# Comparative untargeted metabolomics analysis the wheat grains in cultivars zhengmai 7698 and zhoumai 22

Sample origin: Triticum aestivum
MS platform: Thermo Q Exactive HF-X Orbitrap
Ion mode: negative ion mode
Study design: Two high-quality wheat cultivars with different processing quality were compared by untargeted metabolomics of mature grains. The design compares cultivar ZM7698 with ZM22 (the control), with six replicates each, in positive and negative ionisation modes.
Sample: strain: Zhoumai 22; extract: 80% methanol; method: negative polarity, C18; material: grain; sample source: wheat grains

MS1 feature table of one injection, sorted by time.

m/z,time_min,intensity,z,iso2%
423.2974,6.19,2.8e6,-,-
357.2546,6.19,2.7e6,-,-
354.9835,6.19,2.4e6,-,-
420.9925,6.19,2.3e6,-,-
461.0435,6.19,2.3e6,-,-
364.9859,6.19,2.0e6,-,-
275.0321,6.19,1.7e6,-,-
557.0251,6.19,1.7e6,-,-
480.9931,6.19,1.6e6,-,-
288.1278,6.19,1.6e6,-,-
356.9986,6.20,8.4e6,-,-
377.2913,6.20,7.7e6,1,-
391.0015,6.20,6.5e6,-,-
401.0050,6.20,6.1e6,-,-
433.0115,6.20,5.9e6,-,-
389.0052,6.20,5.8e6,-,-
295.0008,6.20,5.1e6,-,-
287.0124,6.20,5.1e6,-,-
465.0180,6.20,5.1e6,-,-
302.9877,6.20,4.9e6,-,-
316.9862,6.20,4.8e6,-,-
449.2762,6.20,4.7e6,-,-
315.0074,6.20,4.6e6,-,-
417.0172,6.20,4.1e6,-,-
440.9986,6.20,4.0e6,-,-
345.0163,6.20,3.7e6,-,-
408.9923,6.20,3.5e6,-,-
445.0115,6.20,3.4e6,-,-
319.0186,6.20,3.4e6,-,-
481.0123,6.20,3.4e6,-,-
513.0187,6.20,2.5e6,-,-
339.0248,6.20,2.1e6,-,-
274.1122,6.20,2.1e6,-,-
436.9864,6.20,1.9e6,-,-
321.1709,6.20,1.7e6,-,-
595.0226,6.20,1.5e6,-,-
289.0277,6.20,1.3e6,-,-
395.0140,6.21,4.0e6,-,-
348.9923,6.21,3.4e6,-,-
307.0184,6.21,3.0e6,-,-
463.1934,6.21,3.0e6,-,-
495.0085,6.21,2.7e6,-,-
251.0925,6.21,2.3e6,-,-
236.9792,6.21,2.3e6,-,-
431.2294,6.21,1.9e6,-,-
367.0823,6.21,1.9e6,-,-
185.0022,6.21,1.3e6,-,-
377.0045,6.22,4.4e6,-,-
367.2106,6.22,4.4e6,-,-
349.2001,6.22,2.9e6,-,-
429.0368,6.22,2.9e6,-,-
531.1806,6.22,1.6e6,-,-
320.9800,6.22,1.3e6,-,-
523.0418,6.22,1.3e6,-,-
305.0031,6.23,6.7e6,-,-
397.0110,6.23,3.9e6,-,-
382.9954,6.23,3.5e6,-,-
556.2336,6.23,3.3e6,-,-
197.1178,6.23,2.7e6,-,-
342.9828,6.23,2.6e6,-,-
339.0874,6.23,2.2e6,-,-
281.0235,6.23,1.9e6,-,-
256.9853,6.24,8.2e6,-,-
280.9853,6.24,5.6e6,-,-
441.2475,6.24,4.6e6,-,-
305.0984,6.24,3.0e6,-,-
223.1449,6.24,2.5e6,-,-
325.0280,6.24,1.7e6,-,-
322.9941,6.25,5.3e6,-,-
346.9944,6.25,4.7e6,-,-
413.2196,6.25,4.7e6,-,-
221.0817,6.25,3.7e6,-,-
427.0207,6.25,3.3e6,-,-
393.0177,6.25,3.1e6,-,-
515.2864,6.25,2.6e6,-,-
431.0329,6.25,2.4e6,-,-
389.0233,6.25,2.1e6,-,-
409.1870,6.25,1.5e6,-,-
423.0079,6.26,6.1e6,-,-
337.0099,6.26,4.7e6,-,-
325.0094,6.26,4.4e6,-,-
312.9918,6.26,4.3e6,-,-
407.0140,6.26,2.9e6,-,-
157.0862,6.26,2.9e6,-,-
439.2318,6.26,2.5e6,-,-
415.2350,6.26,2.1e6,-,-
225.0742,6.26,1.9e6,-,-
505.0314,6.26,1.3e6,-,-
389.2551,6.26,1.3e6,-,-
353.0043,6.27,4.8e6,-,-
359.2809,6.27,3.3e6,-,-
447.2606,6.27,2.4e6,-,-
403.2705,6.28,9.3e6,1,-
361.0103,6.28,5.0e6,-,-
374.9892,6.28,4.9e6,-,-
199.1335,6.28,4.9e6,-,-
469.0298,6.28,4.6e6,-,-
451.0022,6.28,4.5e6,-,-
453.0180,6.28,4.0e6,-,-
406.9956,6.28,4.0e6,-,-
497.0246,6.28,3.7e6,-,-
290.9877,6.28,3.6e6,-,-
435.9579,6.28,3.3e6,-,-
459.0090,6.28,2.9e6,-,-
411.0269,6.28,2.4e6,-,-
577.0322,6.28,1.4e6,-,-
549.0383,6.28,1.3e6,-,-
571.3108,6.29,4.8e6,-,-
343.0004,6.29,4.3e6,-,-
403.0014,6.29,3.8e6,-,-
282.9814,6.29,3.4e6,-,-
258.9814,6.29,3.4e6,-,-
467.2247,6.29,2.9e6,-,-
428.9989,6.29,2.8e6,-,-
391.0209,6.29,2.4e6,-,-
483.0448,6.29,2.3e6,-,-
373.2495,6.29,2.2e6,-,-
507.0280,6.29,2.2e6,-,-
344.9795,6.29,2.0e6,-,-
441.0363,6.29,2.0e6,-,-
458.9894,6.29,2.0e6,-,-
309.1710,6.29,1.9e6,-,-
353.2325,6.29,1.8e6,-,-
455.0342,6.29,1.6e6,-,-
169.0863,6.30,6.1e6,-,-
569.2949,6.30,4.2e6,1,-
359.0139,6.30,3.7e6,-,-
377.0232,6.30,2.8e6,-,-
281.1760,6.30,2.6e6,-,-
237.0743,6.30,2.6e6,-,-
125.0961,6.30,2.3e6,-,-
489.0181,6.30,2.2e6,-,-
410.9896,6.30,2.1e6,-,-
501.0175,6.30,1.5e6,-,-
656.8860,6.30,1.3e6,-,-
338.9887,6.31,4.2e6,-,-
310.1640,6.31,3.9e6,-,-
264.1583,6.31,3.7e6,-,-
399.0263,6.31,2.9e6,-,-
369.0168,6.31,2.8e6,-,-
328.9862,6.31,2.1e6,-,-
502.9962,6.31,1.4e6,-,-
453.0366,6.31,1.3e6,-,-
385.2235,6.32,5.6e6,-,-
357.0165,6.32,3.1e6,-,-
511.0399,6.32,2.3e6,-,-
423.0275,6.32,1.9e6,-,-
523.0399,6.32,1.5e6,-,-
243.1002,6.33,9.5e6,-,-
249.1109,6.33,8.3e6,-,-
183.1385,6.33,7.0e6,-,-
321.1710,6.33,4.9e6,-,-
411.0081,6.33,3.5e6,-,-
372.9917,6.33,2.7e6,-,-
357.2550,6.33,2.7e6,-,-
376.9860,6.33,2.5e6,-,-
201.1492,6.33,2.1e6,-,-
521.0054,6.33,2.0e6,-,-
317.0984,6.33,2.0e6,-,-
463.0397,6.33,1.8e6,-,-
454.9953,6.33,1.8e6,-,-
567.0283,6.33,1.7e6,-,-
373.0292,6.33,1.4e6,-,-
221.1181,6.33,7.7e6,-,-
357.0935,6.33,6.1e6,-,-
311.0883,6.33,5.3e6,-,-
314.9879,6.33,5.0e6,-,-
415.3181,6.33,4.5e6,-,-
461.3240,6.33,2.5e6,-,-
434.9898,6.33,2.0e6,-,-
515.0512,6.33,2.0e6,-,-
421.0294,6.33,1.8e6,-,-
379.0758,6.33,1.8e6,-,-
465.2264,6.33,1.7e6,-,-
447.0630,6.33,1.6e6,-,-
276.1276,6.34,3.9e6,-,-
425.0808,6.34,2.5e6,-,-
457.0308,6.34,2.1e6,-,-
471.0270,6.34,1.9e6,-,-
375.2653,6.35,7.1e6,1,-
351.2158,6.35,4.7e6,-,-
274.9764,6.35,3.9e6,-,-
471.0083,6.35,3.5e6,-,-
387.0078,6.35,3.3e6,-,-
393.2763,6.35,2.1e6,-,-
549.0375,6.35,1.7e6,-,-
301.2023,6.35,1.5e6,-,-
402.9832,6.35,1.5e6,-,-
370.9949,6.36,4.0e6,-,-
415.0017,6.36,3.9e6,-,-
533.1964,6.36,3.8e6,-,-
449.0238,6.36,3.4e6,-,-
429.0175,6.36,3.1e6,-,-
350.1645,6.36,2.7e6,-,-
362.9889,6.36,2.7e6,-,-
459.0274,6.36,2.6e6,-,-
481.0304,6.36,2.4e6,-,-
517.0309,6.36,2.2e6,-,-
511.0023,6.36,1.9e6,-,-
545.0057,6.36,1.7e6,-,-
